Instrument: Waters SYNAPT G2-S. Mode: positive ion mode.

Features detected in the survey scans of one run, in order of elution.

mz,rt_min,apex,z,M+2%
758.218,22.02,1.0e3,-,-
684.204,22.08,8.2e2,-,-
832.242,22.08,4.6e2,-,-
487.505,22.13,4.5e2,-,-
362.368,22.24,6.9e2,-,-
685.203,22.25,6.3e2,-,-
759.219,22.38,6.9e2,-,-
124.087,22.42,5.8e2,-,-
832.236,22.44,6.0e2,-,-
751.229,22.45,5.8e2,-,-
610.183,22.49,5.6e2,-,-
686.203,22.49,5.5e2,-,-
760.217,22.50,5.7e2,-,-
459.474,22.52,5.5e2,-,-
104.992,22.52,4.5e2,-,-
102.968,22.56,5.2e2,-,-
414.951,22.76,5.0e2,-,-
799.245,22.81,4.3e2,-,-
833.236,22.89,5.7e2,-,-
751.225,22.94,4.1e2,-,-
171.149,22.96,4.7e2,-,-
760.226,22.97,4.1e2,-,-
208.166,23.03,4.1e2,-,-
710.208,23.09,4.1e2,-,-
685.206,23.11,6.0e2,-,-
834.235,23.17,4.3e2,-,-
686.197,23.26,6.0e2,-,-
486.501,23.29,1.1e3,-,-
759.221,23.31,6.2e2,-,-
142.035,23.31,4.4e2,-,-
799.245,23.33,4.4e2,-,-
188.176,23.38,5.3e2,-,-
104.992,23.46,4.0e2,-,-
550.626,23.55,4.8e2,-,-
710.203,23.56,6.1e2,-,-
833.239,23.58,5.4e2,-,-
686.203,23.63,6.9e2,-,-
758.218,23.65,9.3e2,-,-
760.217,23.65,6.3e2,-,-
758.229,23.68,4.7e2,-,-
